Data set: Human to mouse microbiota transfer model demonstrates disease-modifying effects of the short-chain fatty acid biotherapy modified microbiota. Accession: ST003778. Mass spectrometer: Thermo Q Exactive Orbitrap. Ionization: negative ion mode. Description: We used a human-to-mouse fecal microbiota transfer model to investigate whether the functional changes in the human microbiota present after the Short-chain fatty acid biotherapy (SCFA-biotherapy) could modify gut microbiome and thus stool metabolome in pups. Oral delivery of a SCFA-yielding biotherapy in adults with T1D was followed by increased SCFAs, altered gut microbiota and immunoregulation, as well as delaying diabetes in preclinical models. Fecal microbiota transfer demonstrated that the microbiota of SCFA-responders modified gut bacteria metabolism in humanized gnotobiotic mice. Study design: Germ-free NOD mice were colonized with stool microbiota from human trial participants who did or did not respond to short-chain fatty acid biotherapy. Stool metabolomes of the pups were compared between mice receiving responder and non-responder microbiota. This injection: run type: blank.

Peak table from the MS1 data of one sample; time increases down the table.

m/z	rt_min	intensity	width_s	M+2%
298.8836	21.44	3.4e4	10	-
256.9098	21.45	9.1e4	211	-
138.9142	21.45	3.9e4	370	-
158.9759	21.47	1.3e5	497	-
305.8734	21.47	1.1e5	254	-
572.7510	21.47	4.2e4	23	-
293.8647	21.48	4.1e4	100	-
172.9765	21.50	7.5e4	437	-
204.9303	21.50	4.1e4	84	-
545.7773	21.50	3.4e4	29	-
90.9649	21.50	3.4e4	14	-
289.8977	21.52	5.7e4	80	-
204.9280	21.52	4.7e4	14	-
427.8088	21.52	4.5e4	58	-
628.7326	21.52	3.6e4	19	-
389.8446	21.53	5.0e4	115	-
497.7777	21.53	3.9e4	16	-
281.9062	21.53	3.7e4	176	-
491.7890	21.53	3.6e4	18	-
346.8767	21.55	1.2e5	453	-
304.8741	21.55	3.9e4	53	-
214.9338	21.56	9.5e4	412	-
133.9850	21.56	5.5e4	92	-
291.8684	21.56	5.5e4	53	-
367.8548	21.56	4.2e4	119	-
386.8349	21.56	3.8e4	101	-
510.7788	21.56	3.5e4	6	-
347.8587	21.58	1.1e5	290	-
319.8742	21.58	7.7e4	97	-
257.4114	21.58	4.0e4	143	-
594.7454	21.58	3.7e4	17	-
288.9010	21.60	6.0e4	68	-
196.9029	21.60	4.8e4	38	-
204.4293	21.60	4.0e4	122	-
340.3706	21.60	3.7e4	35	-
561.7551	21.60	3.7e4	21	-
560.7570	21.60	3.6e4	13	-
411.8346	21.60	3.6e4	30	-
375.8415	21.60	3.6e4	26	-
135.8946	21.60	3.3e4	45	-
439.8166	21.61	4.7e4	40	-
522.7774	21.61	3.8e4	93	-
550.7600	21.61	3.4e4	13	-
254.4030	21.63	3.9e4	18	-
605.7462	21.63	3.9e4	12	-
90.9615	21.63	3.5e4	33	-
428.8247	21.64	9.0e4	281	-
306.8837	21.64	4.1e4	51	-
337.8591	21.64	4.1e4	80	-
592.7437	21.64	3.8e4	59	-
534.7821	21.64	3.6e4	19	-
542.7700	21.64	3.6e4	53	-
551.7602	21.64	3.3e4	30	-
409.8393	21.64	3.3e4	11	-
368.8683	21.66	4.0e4	39	-
254.9259	21.68	7.8e4	452	-
274.8808	21.68	5.3e4	63	-
315.8834	21.68	3.9e4	55	-
287.8880	21.68	3.5e4	22	-
90.9802	21.68	3.3e4	33	-
203.9286	21.69	1.1e5	113	-
272.9234	21.69	7.6e4	296	-
543.7704	21.69	3.9e4	14	-
427.8087	21.69	3.6e4	74	-
250.8998	21.69	3.4e4	98	-
336.8614	21.71	6.0e4	82	-
380.8481	21.71	5.2e4	58	-
469.7951	21.71	5.0e4	62	-
553.7666	21.71	4.1e4	31	-
441.8143	21.71	3.8e4	12	-
562.7583	21.71	3.6e4	15	-
481.8000	21.71	3.4e4	15	-
195.9055	21.72	1.2e5	36	-
136.8915	21.72	9.8e4	42	-
114.9338	21.72	9.0e4	37	-
272.8846	21.72	6.4e4	46	-
236.9145	21.72	5.3e4	33	-
134.9816	21.72	5.2e4	362	-
438.8057	21.72	4.1e4	52	-
490.7880	21.72	3.4e4	27	-
372.8546	21.74	4.0e4	32	-
254.9013	21.74	3.6e4	146	-
286.8902	21.76	1.1e5	110	-
335.8498	21.76	9.7e4	62	-
118.9268	21.76	6.0e4	39	-
356.8597	21.76	4.9e4	59	-
586.7516	21.76	4.0e4	10	-
495.8056	21.76	3.4e4	32	-
253.9023	21.77	9.3e4	183	-
357.8557	21.77	4.1e4	19	-
273.8985	21.77	3.4e4	29	-
174.9410	21.79	7.1e4	386	-
90.9768	21.79	3.7e4	32	-
550.7597	21.79	3.7e4	40	-
143.9154	21.81	7.1e4	40	-
332.8425	21.81	3.5e4	49	-
245.4040	21.82	5.3e4	113	-
489.7892	21.84	3.8e4	24	-
354.8714	21.85	3.6e4	106	-
238.9483	21.87	7.3e4	283	-
441.8138	21.87	3.6e4	19	-
323.8727	21.87	3.6e4	20	-
436.8082	21.87	3.6e4	8	-
696.6997	21.87	3.3e4	7	-
182.9554	21.89	5.1e4	226	-
368.8682	21.89	3.4e4	55	-
94.9917	21.89	3.3e4	30	-
458.8012	21.92	4.3e4	28	-
368.8706	21.93	3.5e4	8	-
530.7658	21.93	3.3e4	45	-
451.8123	21.97	3.5e4	27	-
491.7881	21.98	3.3e4	20	-
419.8212	22.03	4.9e4	120	-
283.8807	22.03	4.5e4	81	-
392.8506	22.03	4.1e4	8	-
519.7707	22.03	3.4e4	11	-
560.7571	22.05	3.9e4	16	-
440.8150	22.05	3.4e4	20	-
436.8078	22.05	3.4e4	17	-
574.7597	22.06	3.7e4	13	-
455.7929	22.06	3.6e4	17	-
543.7706	22.10	3.6e4	20	-
385.2336	22.11	3.3e4	127	-
500.7856	22.16	4.8e4	41	-
348.8543	22.16	3.7e4	15	-
90.9803	22.21	3.9e4	16	-
90.9652	22.21	3.4e4	47	-
584.7521	22.26	3.3e4	8	-
508.7746	22.27	4.2e4	56	-
328.3630	22.27	3.6e4	95	-
292.8565	22.29	3.5e4	19	-
438.8068	22.32	3.6e4	35	-
385.8236	22.34	4.3e4	55	-
394.8232	22.34	4.2e4	39	-
90.9644	22.34	3.8e4	41	-
487.3057	22.36	1.1e5	44	-
306.8837	22.39	3.9e4	55	-
489.3022	22.40	3.7e4	43	-
287.3896	22.40	3.4e4	8	-
530.7645	22.42	3.3e4	12	-
306.8694	22.49	3.9e4	75	-
376.8554	22.49	3.8e4	14	-
94.9925	22.50	4.7e4	19	-
192.9194	22.50	3.3e4	201	-
359.8666	22.52	3.5e4	110	-
398.8268	22.54	3.6e4	25	-
356.8402	22.55	3.5e4	74	-
287.8882	22.57	3.5e4	62	-
472.8028	22.58	4.1e4	45	-
489.7892	22.62	3.4e4	33	-
366.8417	22.63	3.6e4	60	-
134.8652	22.65	4.4e4	106	-
510.7782	22.65	4.2e4	18	-
530.7655	22.68	3.4e4	30	-
94.9921	22.73	3.4e4	12	-
278.8808	22.73	3.4e4	83	-
260.8799	22.75	4.7e4	192	-
199.9100	22.75	3.7e4	33	-
365.8415	22.75	3.5e4	49	-
152.9268	22.76	5.0e4	210	-
511.7821	22.78	3.4e4	46	-
372.8549	22.78	3.4e4	53	-
280.8730	22.80	3.4e4	110	-
204.9314	22.84	4.9e4	101	-
286.8895	22.88	8.6e4	85	-
426.8112	22.88	3.4e4	9	-
270.8756	22.89	3.3e4	53	-
94.9926	22.91	3.9e4	12	-
483.7992	22.99	3.4e4	58	-
489.7896	23.02	3.7e4	95	-
328.8613	23.04	3.3e4	14	-
312.8598	23.15	4.0e4	79	-
316.8663	23.17	4.3e4	78	-
508.7746	23.20	3.3e4	9	-
480.7921	23.24	3.9e4	100	-
94.9925	23.27	5.0e4	22	-
472.8028	23.27	3.3e4	39	-
90.9802	23.33	3.4e4	29	-
94.9925	23.41	5.3e4	17	-
156.9082	23.45	5.9e4	31	-
287.8882	23.45	3.4e4	38	-
323.8724	23.48	3.7e4	29	-
90.9804	23.55	3.8e4	37	-
604.7414	23.61	3.4e4	12	-
94.9927	23.63	5.0e4	8	-
497.7790	23.64	3.3e4	32	-
306.8835	23.76	3.4e4	41	-
386.8349	23.82	3.5e4	14	-
303.8762	23.84	5.2e4	8	-
287.3896	23.84	3.3e4	30	-
90.9809	23.85	3.9e4	21	-
398.8272	23.87	3.5e4	11	-
592.7457	23.87	3.5e4	14	-
94.9925	23.89	5.7e4	15	-
385.8242	23.89	3.8e4	75	-
90.9769	23.90	3.3e4	27	-
284.8959	23.90	3.3e4	50	-
550.7612	23.92	4.1e4	58	-
273.8986	23.92	3.7e4	120	-
511.7829	23.92	3.4e4	27	-
